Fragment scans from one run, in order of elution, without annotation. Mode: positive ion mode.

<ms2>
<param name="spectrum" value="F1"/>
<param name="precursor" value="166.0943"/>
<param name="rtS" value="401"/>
<mz>166.0981 124.0876 84.9612 148.0869 85.0362</mz>
<y>100 54 9 5 3</y>
</ms2>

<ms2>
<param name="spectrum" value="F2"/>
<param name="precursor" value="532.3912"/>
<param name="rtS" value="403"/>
<mz>532.3920 495.2965 153.0650 521.2220 89.0601 476.1724 172.9888 265.8727 182.0599 380.1143 471.2842 121.1023 180.1035 331.1726 459.3447 145.8710 417.2775 454.9507 530.2790 181.0834 326.9102 327.2854 341.2873 476.2299 530.5428 220.9313 337.2025 377.1111 476.1069 488.8763 183.9655 239.0538 339.2860 371.1656 394.2207 427.1854</mz>
<y>100 20 17 17 15 15 14 13 13 13 13 12 12 12 12 12 12 12 12 11 11 11 11 11 11 10 10 10 10 10 9 9 9 9 9 9</y>
</ms2>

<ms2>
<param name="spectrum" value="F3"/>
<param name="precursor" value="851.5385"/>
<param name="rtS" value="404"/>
<mz>851.5400 805.5377 377.2693 847.6110 457.0779 147.1190 461.2050 336.8573 550.5257 337.2088 503.1388 87.0426 393.9654 489.2767 575.3417 671.1168 217.1035 319.9463 580.2626 806.4970 499.2382 214.0250 460.7990 643.4281 337.1162 356.2927 538.3497 423.1868 508.1986 262.9285 338.1206 411.2395 501.1906 753.9945 167.9807 684.2346</mz>
<y>100 36 18 10 8 8 8 7 7 7 7 7 7 7 7 7 6 6 6 6 6 6 6 6 6 6 6 5 5 5 5 5 5 5 5 5</y>
</ms2>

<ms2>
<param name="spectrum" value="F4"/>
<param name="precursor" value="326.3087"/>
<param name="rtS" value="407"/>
<mz>326.3067 310.3065 265.2478 105.0089 289.0948 111.0416 218.0242 310.2884 117.0375 308.3007 240.8672 83.0855 100.1079 161.9599 309.2676 123.1203 155.1085 95.0191 190.1003 77.0029 306.0833 324.1534 135.1155 143.1131 163.0257 297.0703 97.1021 140.0477</mz>
<y>100 13 11 11 10 10 10 10 9 9 9 8 8 8 8 8 8 7 7 5 5 5 5 5 5 5 5 4</y>
</ms2>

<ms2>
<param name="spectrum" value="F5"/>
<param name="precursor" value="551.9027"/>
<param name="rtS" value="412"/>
<mz>175.1331 117.0917 225.1812 543.3788 255.9392 100.1164 324.2330 189.0440 115.9604 309.1672 242.2020 325.9696 449.2003 184.0664 337.0889 365.1753 314.3251 368.1862 531.4125 237.0520 371.0045 151.0753 462.9339 491.0062 510.8361 514.2700 207.1304 255.1590 277.0162 535.2554 459.0051 505.3372 420.9561 280.9231 509.1034 531.3290</mz>
<y>100 84 78 78 67 65 63 61 59 57 55 55 55 49 49 49 47 47 47 45 45 43 43 43 43 43 41 41 41 41 39 39 37 35 35 35</y>
</ms2>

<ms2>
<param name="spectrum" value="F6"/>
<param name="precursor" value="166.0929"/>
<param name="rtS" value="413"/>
<mz>124.0873 125.9856 125.0853 102.9571 103.9864 80.9470 126.0727</mz>
<y>100 19 12 8 7 6 6</y>
</ms2>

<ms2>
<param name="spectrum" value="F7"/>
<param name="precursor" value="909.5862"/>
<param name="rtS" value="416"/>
<mz>909.5803 863.5937 905.6373 579.2433 864.5935 213.0099 316.9678 290.9817 369.2351 439.1317 565.9358 403.2013 87.0427 447.9084 583.1699 186.0704 674.9669 264.2495 614.8213 175.9523 387.2314 443.2555 858.9973 137.1341 226.1085 285.1297 438.8998 443.1726 581.2864 507.0149 865.6161 350.1484 428.8328 519.2673 536.0250 806.5187</mz>
<y>100 14 9 7 7 6 6 5 5 5 5 5 5 5 5 4 4 4 4 4 4 4 4 4 4 4 4 4 4 4 4 3 3 3 3 3</y>
</ms2>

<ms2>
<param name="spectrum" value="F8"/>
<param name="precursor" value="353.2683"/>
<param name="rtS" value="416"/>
<mz>353.2680 75.0238 95.0182 335.1869 230.1579 351.0283 83.0876 175.1478 201.9435 295.2816 301.2133 184.0738 190.0246 202.0321 256.2669 264.2788 303.1878 351.1097 131.0047 230.1365 331.3082</mz>
<y>100 6 5 5 5 5 4 4 4 4 4 4 4 4 4 4 4 3 3 3 3</y>
</ms2>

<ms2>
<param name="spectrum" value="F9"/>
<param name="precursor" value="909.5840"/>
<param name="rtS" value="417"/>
<mz>909.5827 863.5621 905.6363 205.1156 203.1283 434.8448 864.5679 787.5601 884.0548 87.0433 391.9451 265.0073 904.6052 437.2594 688.1957 873.0925 264.2715 382.0409 449.0079 863.5002 305.0670 497.2415 705.4433 142.9416 148.0069 288.2104 341.3018 655.2236 534.8983 746.2412 866.3022 549.0336 818.5718 171.1068 244.9144 299.2090</mz>
<y>100 17 11 10 8 7 7 6 6 6 6 6 6 6 6 6 5 5 5 5 5 5 5 5 5 5 5 5 5 5 5 4 4 4 4 4</y>
</ms2>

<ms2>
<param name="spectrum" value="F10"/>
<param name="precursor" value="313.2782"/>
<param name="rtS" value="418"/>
<mz>149.0605 105.0314 149.0280 313.2739 290.6996 311.1659 311.2652 149.0906 151.0768 279.1296 251.2718 294.2103 96.0537 127.1084 150.0658 181.1263 196.0872 226.0529 272.1458 311.2185 148.8769 233.0736 311.2394 195.1715 249.0725</mz>
<y>100 15 11 9 8 7 6 6 5 5 4 4 4 4 4 4 4 4 4 4 4 4 4 4 3</y>
</ms2>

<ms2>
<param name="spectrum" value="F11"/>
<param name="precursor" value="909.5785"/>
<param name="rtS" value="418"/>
<mz>909.5764 87.0445 905.6151 863.5732 537.2274 906.6417 273.1734 337.1060 203.1303 330.8362 365.1611 283.2659 526.2879 200.9631 339.1490 573.3743 317.0603 687.9333 864.5912 111.0792 478.8593 593.2942 729.3760 168.0672 706.7607 747.4790 763.9995 338.1078 439.2584 599.2515 805.5269 817.5798 753.0131 610.8267 674.3362 705.1331</mz>
<y>100 12 11 10 9 9 8 8 8 8 7 7 7 7 7 6 6 6 6 6 6 6 6 5 5 5 5 5 5 5 5 5 5 5 5 5</y>
</ms2>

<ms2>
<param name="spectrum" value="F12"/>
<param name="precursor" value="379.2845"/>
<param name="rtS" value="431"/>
<mz>379.2883 377.3108 337.2044 82.9447 152.0992 165.1247 155.0113 85.1016 137.0877 151.0977 251.0830 362.3164 233.0259 226.7949 136.0741 151.0725 321.1381 364.2946 241.9587 239.1628 276.9017 286.8917</mz>
<y>100 7 7 6 6 6 6 5 5 5 5 5 5 5 4 4 4 4 4 4 4 3</y>
</ms2>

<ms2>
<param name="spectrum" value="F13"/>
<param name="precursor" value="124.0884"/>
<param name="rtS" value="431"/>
<mz>124.0875 83.0613 84.0470</mz>
<y>100 4 2</y>
</ms2>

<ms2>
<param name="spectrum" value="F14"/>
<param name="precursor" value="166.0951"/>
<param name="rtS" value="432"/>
<mz>124.0878 166.0971 148.0894 109.0010 107.0659 108.0032 107.0416 85.0402 125.0908 125.0733 84.9519 120.0822</mz>
<y>100 85 10 10 8 6 6 5 4 4 4 4</y>
</ms2>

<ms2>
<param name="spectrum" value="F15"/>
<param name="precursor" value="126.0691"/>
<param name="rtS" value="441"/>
<mz>126.0685 84.0476 108.0556 116.9525 124.0868 84.0630</mz>
<y>100 37 30 29 28 26</y>
</ms2>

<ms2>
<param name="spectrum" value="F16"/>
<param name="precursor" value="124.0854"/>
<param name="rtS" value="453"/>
<mz>124.0880 83.0634 116.9729 107.0606 95.0774 79.0536</mz>
<y>100 2 1 1 1 1</y>
</ms2>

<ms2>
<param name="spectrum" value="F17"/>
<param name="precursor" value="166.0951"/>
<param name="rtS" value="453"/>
<mz>124.0875 125.0889 84.0453 148.0900 124.0476 151.0146 125.0614 137.0822</mz>
<y>100 11 9 5 5 5 4 3</y>
</ms2>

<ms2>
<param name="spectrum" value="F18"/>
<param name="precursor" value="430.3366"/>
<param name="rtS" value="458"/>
<mz>166.0890 120.0826 226.9596 430.3305 106.0533 428.3693 361.1943 256.9580 355.2989 166.0486 330.9069 143.1084 411.3637 242.8507 129.0719 136.1206 339.2442 345.1355 197.0044 412.3016 90.9778 134.0329 167.0690 411.0225 123.1152 195.0043 302.8015 428.0455</mz>
<y>100 48 20 15 14 10 10 9 9 9 8 8 8 7 7 7 7 7 7 7 6 6 6 6 6 6 6 5</y>
</ms2>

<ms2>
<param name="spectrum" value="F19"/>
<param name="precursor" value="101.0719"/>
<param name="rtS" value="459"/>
<mz>101.0710 83.0868</mz>
<y>100 12</y>
</ms2>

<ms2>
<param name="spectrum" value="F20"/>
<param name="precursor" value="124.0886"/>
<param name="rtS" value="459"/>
<mz>124.0884 83.0604 116.9746 97.0719 100.8732</mz>
<y>100 4 1 1 1</y>
</ms2>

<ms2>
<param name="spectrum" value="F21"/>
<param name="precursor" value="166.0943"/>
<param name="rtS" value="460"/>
<mz>124.0894 149.0706 125.0909 83.0628 148.0882 125.0778 126.0852 119.0848</mz>
<y>100 13 12 11 10 6 6 4</y>
</ms2>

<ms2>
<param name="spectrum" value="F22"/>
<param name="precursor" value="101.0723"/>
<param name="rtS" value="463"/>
<mz>101.0714 100.0778 100.1111</mz>
<y>100 13 10</y>
</ms2>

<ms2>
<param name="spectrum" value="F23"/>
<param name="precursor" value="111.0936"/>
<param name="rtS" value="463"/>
<mz>97.0105 111.0919 106.0159 88.0063 96.9874 98.0102 88.9992 107.0117 87.0071</mz>
<y>100 58 35 26 21 15 14 14 13</y>
</ms2>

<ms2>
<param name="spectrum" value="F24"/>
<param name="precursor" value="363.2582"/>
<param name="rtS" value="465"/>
<mz>149.0252 99.1191 118.0854 108.9900 116.8812 216.1862 126.9856 322.9893 158.9618 156.9822 193.0443 306.1700 326.3981 159.9587 262.1186 361.0299</mz>
<y>100 42 33 31 27 27 25 23 22 21 21 19 18 17 16 15</y>
</ms2>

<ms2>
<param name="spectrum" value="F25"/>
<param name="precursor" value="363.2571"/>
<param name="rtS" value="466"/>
<mz>149.0261 226.9536 158.9661 303.2447 361.1766 124.0879 191.0121 241.0450 234.9430 99.1183 151.0985 184.8915 179.0234 274.0711 244.0831 164.0783 251.9392 276.1673 345.3309 167.0425</mz>
<y>100 52 39 39 37 35 33 32 30 29 29 29 28 28 27 26 23 23 22 21</y>
</ms2>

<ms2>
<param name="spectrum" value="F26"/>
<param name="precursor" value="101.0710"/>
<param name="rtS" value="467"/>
<mz>101.0729 84.0790 83.0871</mz>
<y>100 6 3</y>
</ms2>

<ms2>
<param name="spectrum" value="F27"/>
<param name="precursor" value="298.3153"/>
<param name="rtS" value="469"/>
<mz>298.3149 257.2521 256.2826 210.1087 241.1390 118.0689 275.2587 232.1125 263.2182 123.0805 169.1573 242.8513 173.1346 209.1527 279.2344 196.1465 184.8978</mz>
<y>100 10 6 5 4 4 4 4 4 3 3 3 3 3 3 3 3</y>
</ms2>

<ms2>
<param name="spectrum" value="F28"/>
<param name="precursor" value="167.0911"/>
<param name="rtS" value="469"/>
<mz>124.0878 143.0926 84.0439 125.0680 126.0739 120.0782</mz>
<y>100 5 4 4 3 3</y>
</ms2>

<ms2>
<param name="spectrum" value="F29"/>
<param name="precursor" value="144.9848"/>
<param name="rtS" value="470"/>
<mz>121.9671 144.9828 104.0466 131.9625 85.0393 123.9657 135.9723 94.9457 122.9678</mz>
<y>100 16 15 9 9 5 4 4 3</y>
</ms2>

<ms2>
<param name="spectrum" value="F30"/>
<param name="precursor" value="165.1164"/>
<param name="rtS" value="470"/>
<mz>124.0880 165.1176 125.0748 83.0626 148.0861 149.0887 120.0822 82.0678 135.1012</mz>
<y>100 33 15 11 9 8 7 5 4</y>
</ms2>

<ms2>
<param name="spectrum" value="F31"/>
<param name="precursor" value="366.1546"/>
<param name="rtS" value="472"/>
<mz>90.9761 250.1206 193.0607 179.1800 169.0246 279.1619 347.2940 307.1463 364.1342</mz>
<y>100 83 80 70 67 67 60 53 53</y>
</ms2>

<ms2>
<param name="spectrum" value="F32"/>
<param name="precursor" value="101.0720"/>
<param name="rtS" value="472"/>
<mz>101.0719 83.0868</mz>
<y>100 11</y>
</ms2>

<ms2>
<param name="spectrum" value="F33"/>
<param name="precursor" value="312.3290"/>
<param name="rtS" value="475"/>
<mz>312.3303 149.0612 270.2875 242.9327 230.1403 164.0822 83.0871 90.9783 237.1078 273.1584 149.0871 152.0051 171.0820 293.1815 242.2851 255.0894 88.0766 107.0872 123.1156 173.1300 184.8932 268.3016 295.2231</mz>
<y>100 12 11 3 3 2 2 2 2 2 2 2 2 2 2 1 1 1 1 1 1 1 1</y>
</ms2>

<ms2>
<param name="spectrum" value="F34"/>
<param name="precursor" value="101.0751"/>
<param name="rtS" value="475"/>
<mz>101.0724 98.0089 82.9449</mz>
<y>100 17 8</y>
</ms2>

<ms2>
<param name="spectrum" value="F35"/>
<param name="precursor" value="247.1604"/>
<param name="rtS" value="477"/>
<mz>124.0889 247.1632 171.0882 107.9707 109.0752 125.0886 204.0932 124.1281 164.1104 165.1162 207.1303 162.9080 124.0638</mz>
<y>100 15 14 9 9 8 8 7 7 6 6 5 5</y>
</ms2>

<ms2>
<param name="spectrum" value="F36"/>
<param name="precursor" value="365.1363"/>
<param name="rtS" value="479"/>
<mz>365.1398 90.9776 363.1177 127.0780 158.9630 254.0515 305.2179 284.3003 251.0915 259.9209 293.1828 363.1813 132.0114 323.1136 295.0595 304.1877 133.0618 114.8568 226.9801</mz>
<y>100 10 4 3 3 3 3 3 3 3 3 3 2 2 2 2 2 2 2</y>
</ms2>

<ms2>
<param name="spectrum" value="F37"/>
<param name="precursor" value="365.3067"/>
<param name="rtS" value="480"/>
<mz>365.3098 226.9515 360.7830 206.8935 173.1200 107.9660 126.0944 265.0828 90.9767 147.9979 190.0350 217.1093 149.0237 214.9274 297.9203 232.0661 193.9347 336.8990 363.2764</mz>
<y>100 28 19 16 15 15 15 15 14 14 14 14 13 13 13 12 12 12 11</y>
</ms2>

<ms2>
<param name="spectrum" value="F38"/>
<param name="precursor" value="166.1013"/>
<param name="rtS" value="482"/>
<mz>124.0893 166.0998 84.0436 83.0628 148.0905 125.0869 126.1069 80.9472 149.0868 107.0590 84.9602 142.9648 126.0769</mz>
<y>100 81 11 8 7 6 4 4 3 3 2 2 2</y>
</ms2>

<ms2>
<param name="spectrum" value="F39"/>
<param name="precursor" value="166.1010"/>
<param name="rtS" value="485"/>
<mz>166.0996 124.0884 125.0840 148.0886 81.0434 84.0443 146.0484 149.0831 125.0498 89.9114 151.0124 80.9523</mz>
<y>100 79 9 6 4 4 3 3 2 2 2 2</y>
</ms2>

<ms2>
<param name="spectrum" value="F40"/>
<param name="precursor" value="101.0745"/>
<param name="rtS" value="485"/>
<mz>101.0723 83.0877</mz>
<y>100 12</y>
</ms2>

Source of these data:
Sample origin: Homo sapiens
Mass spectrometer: impact
Preparation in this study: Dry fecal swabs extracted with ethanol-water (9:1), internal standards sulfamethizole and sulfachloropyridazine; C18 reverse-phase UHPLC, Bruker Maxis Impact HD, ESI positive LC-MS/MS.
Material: feces
Extract: ethanol-water (9:1)
Time: day 6
Clinical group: healthy
Method: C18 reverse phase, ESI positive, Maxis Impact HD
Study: Malawi Legume Study
